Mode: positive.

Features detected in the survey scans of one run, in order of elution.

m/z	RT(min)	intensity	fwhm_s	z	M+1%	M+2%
778.535	7.69	1.7e4	3	1	38	-
783.074	7.69	1.7e4	2	-	-	-
752.526	7.69	1.6e4	3	1	29	-
876.569	7.69	1.5e4	3	1	37	18
413.266	7.69	1.4e4	14	1	23	-
666.483	7.69	1.2e4	3	1	34	28
808.873	7.69	1.1e4	2	-	-	-
546.486	7.69	1.1e4	3	1	32	-
742.551	7.69	1.0e4	3	1	51	-
741.532	7.69	1.0e4	3	-	-	-
828.549	7.69	9.1e3	3	1	31	-
848.539	7.69	8.3e3	3	1	32	-
175.148	7.69	8.0e3	3	-	-	-
790.558	7.69	7.9e3	4	1	35	-
344.243	7.69	7.5e3	3	1	30	21
161.132	7.69	7.3e3	3	-	-	-
639.387	7.69	7.2e3	3	1	38	51
793.553	7.69	7.1e3	2	-	-	-
193.159	7.69	6.6e3	3	-	-	-
149.132	7.69	6.2e3	3	-	-	-
163.149	7.69	5.5e3	3	-	-	-
147.118	7.69	5.5e3	3	-	-	-
816.584	7.69	5.3e3	3	1	39	-
179.142	7.69	5.1e3	3	-	-	-
133.101	7.69	5.0e3	2	-	-	-
836.611	7.69	5.0e3	3	-	-	-
740.556	7.69	4.9e3	2	-	-	-
818.597	7.69	4.9e3	3	1	31	-
303.218	7.69	4.4e3	3	-	-	-
822.527	7.69	3.9e3	3	1	36	-
105.070	7.69	3.8e3	3	-	-	-
599.502	7.69	3.7e3	23	-	-	-
325.212	7.69	2.1e4	3	1	18	-
834.594	7.69	1.5e4	3	-	-	-
335.165	7.69	1.3e4	3	1	21	-
824.551	7.69	1.0e4	3	1	31	-
707.375	7.69	8.0e3	2	-	-	-
189.164	7.69	7.3e3	3	-	-	-
393.199	7.69	6.5e3	3	1	24	-
360.221	7.69	6.5e3	3	-	-	-
835.664	7.69	6.4e3	3	-	-	-
764.544	7.69	6.0e3	3	1	35	-
341.161	7.69	5.4e3	3	-	-	-
207.174	7.69	5.2e3	3	-	-	-
147.116	7.69	5.0e3	3	-	-	-
221.227	7.69	4.1e3	3	-	-	-
362.241	7.70	4.2e3	4	-	-	-
379.282	7.71	1.1e4	3	1	26	-
441.252	7.71	1.1e4	3	1	24	-
376.274	7.71	5.7e3	2	-	-	-
406.263	7.71	5.4e3	22	-	-	-
425.278	7.71	3.9e3	2	-	-	-
341.303	7.71	8.3e3	12	-	-	-
283.265	7.72	7.8e3	3	1	22	-
227.627	7.72	4.3e3	2	-	-	-
363.267	7.72	1.6e4	3	2	46	-
389.306	7.72	8.7e3	3	1	25	-
355.278	7.73	7.1e3	3	2	47	-
649.467	7.73	6.0e3	3	1	38	-
388.274	7.73	5.6e3	3	2	46	-
313.594	7.73	1.0e4	2	-	-	-
331.282	7.73	1.0e4	2	-	-	-
205.634	7.73	8.1e3	4	2	26	-
399.257	7.73	6.5e3	4	-	-	-
515.398	7.73	6.1e3	2	2	66	-
649.473	7.73	5.8e3	3	1	40	-
528.405	7.73	5.0e3	2	2	71	-
485.359	7.73	4.4e3	3	1	33	-
239.237	7.74	1.4e4	3	1	17	-
359.243	7.74	7.2e3	7	2	24	-
235.131	7.74	5.8e3	3	-	-	-
190.000	7.74	4.1e3	3	-	-	-
564.907	7.74	6.2e3	3	2	60	-
342.270	7.74	5.8e3	3	-	-	-
185.118	7.75	1.2e4	5	-	-	-
425.215	7.77	3.8e3	4	-	-	-
427.305	7.78	5.0e3	44	-	-	-
742.530	7.78	3.8e3	4	-	-	-
217.104	7.78	4.9e3	10	-	-	-
478.328	7.78	3.7e3	8	-	-	-
125.082	7.79	8.9e3	2	-	-	-
210.128	7.79	7.9e3	3	-	-	-
510.355	7.79	5.8e3	3	1	25	-
229.139	7.79	5.2e3	4	-	-	-
256.263	7.80	4.3e3	3	-	-	-
552.401	7.81	1.2e4	3	1	23	-
574.380	7.81	4.8e3	4	-	-	-
387.182	7.81	6.6e3	3	1	23	37
375.228	7.82	2.1e4	2	-	-	-
413.324	7.82	1.7e4	2	1	23	-
218.641	7.82	3.7e3	5	-	-	-
283.265	7.82	1.8e4	2	1	18	-
554.418	7.82	1.5e4	3	2	71	-
248.245	7.82	1.0e4	3	-	-	-
368.286	7.82	9.7e3	3	2	52	-
227.627	7.82	7.7e3	3	2	28	-
577.914	7.82	6.7e3	4	1	27	-
425.275	7.82	6.1e3	3	1	37	-
362.237	7.82	6.0e3	6	-	-	-
626.393	7.82	5.9e3	21	-	-	-
538.485	7.82	5.1e3	4	1	35	-
228.625	7.82	3.9e3	3	-	-	-
549.412	7.82	3.7e3	3	2	72	-
536.370	7.83	1.8e4	3	-	-	-
554.423	7.83	1.4e4	3	2	76	-
512.501	7.83	1.3e4	4	1	30	-
385.261	7.83	1.2e4	3	2	47	-
538.343	7.83	8.8e3	22	-	-	-
386.259	7.83	5.5e3	3	2	43	-
822.465	7.83	8.5e3	3	1	60	-
558.353	7.83	6.8e3	4	-	-	-
765.540	7.83	3.7e3	4	-	-	-
494.317	7.84	9.3e3	22	1	17	-
578.418	7.84	1.7e4	4	1	23	-
713.444	7.84	5.9e3	41	-	-	-
484.473	7.85	1.3e4	3	1	31	-
437.194	7.85	7.1e3	7	-	-	-
701.505	7.85	6.4e3	3	-	-	-
723.493	7.85	1.1e4	6	-	-	-
345.210	7.85	1.0e4	3	1	25	-
600.403	7.85	9.4e3	3	1	31	-
742.549	7.85	5.6e3	8	-	-	-
766.568	7.86	1.1e4	4	1	28	-
796.592	7.86	7.0e3	6	-	-	-
824.556	7.86	6.5e3	3	-	-	-
833.591	7.86	5.6e3	4	-	-	-
419.216	7.86	4.8e3	5	-	-	-
812.603	7.86	4.5e3	1	-	-	-
725.830	7.86	4.0e3	3	-	-	-
367.180	7.86	4.0e3	3	-	-	-
848.535	7.86	3.8e3	3	1	35	-
769.579	7.87	7.7e3	5	-	-	-
559.132	7.87	2.0e4	2	1	45	32
371.102	7.87	1.6e4	3	-	-	-
355.070	7.87	1.4e4	2	1	30	-
372.100	7.88	5.5e3	3	-	-	-
165.991	7.88	9.7e3	32	-	-	-
199.188	7.89	7.5e3	140	-	-	-
400.304	7.89	3.7e3	50	-	-	-
439.333	7.89	5.6e3	3	-	-	-
99.513	7.90	1.2e4	23	-	-	-
100.957	7.90	5.8e3	25	-	-	-
167.987	7.91	4.0e3	16	-	-	-
539.427	7.92	9.6e3	2	1	34	-
98.962	7.92	1.6e4	25	-	-	-
91.506	7.93	1.4e4	24	-	-	-
143.959	7.93	8.6e3	23	-	-	-
186.981	7.93	6.0e3	22	-	-	-
142.988	7.93	5.9e3	23	-	-	-
100.511	7.93	5.0e3	22	-	-	-
730.538	7.93	3.8e3	7	-	-	-
365.303	7.93	3.7e3	2	-	-	-
140.996	7.93	1.3e4	26	-	-	-
111.021	7.94	4.7e3	32	-	-	-
184.986	7.94	1.5e4	23	-	-	-
145.954	7.95	3.8e3	23	-	-	-
882.490	7.95	6.0e3	35	1	62	-
742.534	7.95	4.8e3	6	-	-	-
166.104	7.96	4.7e3	7	-	-	-
279.092	7.96	2.0e4	86	-	-	-
217.104	7.96	7.0e3	10	-	-	-
428.335	7.96	5.7e3	11	1	25	-
604.432	7.97	4.3e3	6	1	38	-
538.336	7.98	8.1e3	3	-	-	-
439.335	7.98	7.9e3	3	1	27	-
472.363	7.98	4.8e3	11	-	-	-
516.344	7.98	2.1e4	4	1	23	-
665.467	7.98	6.1e3	77	-	-	-
773.627	7.99	4.3e3	3	-	-	-
166.106	7.99	4.2e3	6	-	-	-
489.362	7.99	6.9e3	78	-	-	-
667.561	7.99	4.5e3	4	1	43	-
197.173	8.00	2.0e4	91	-	-	-
284.297	8.01	2.1e4	2	-	-	-
332.334	8.01	1.2e4	3	-	-	-
393.211	8.01	8.6e3	2	-	-	-
280.098	8.01	8.0e3	5	-	-	-
310.312	8.01	7.4e3	1	-	-	-
391.194	8.01	2.0e4	3	1	23	-
676.546	8.01	1.1e4	12	-	-	-
387.197	8.01	7.1e3	3	1	24	-
445.232	8.01	5.7e3	3	-	-	-
742.552	8.01	5.6e3	6	-	-	-
236.073	8.01	5.3e3	21	-	-	-
390.201	8.02	1.1e4	3	-	-	-
564.339	8.02	7.7e3	3	-	-	-
371.225	8.02	6.8e3	3	1	31	-
796.597	8.02	6.1e3	4	-	-	-
315.268	8.02	5.9e3	3	-	-	-
498.489	8.02	4.1e3	3	-	-	-
461.299	8.02	3.8e3	13	-	-	-
562.420	8.02	9.7e3	4	1	30	-
562.426	8.03	8.5e3	4	1	35	-
770.607	8.03	5.1e3	6	-	-	-
773.620	8.03	4.8e3	13	-	-	-
184.073	8.04	1.5e4	57	-	-	-
229.142	8.04	6.2e3	12	-	-	-
466.536	8.05	7.0e3	4	1	32	-
735.582	8.06	6.8e3	42	-	-	-
540.534	8.06	1.9e4	3	1	33	-
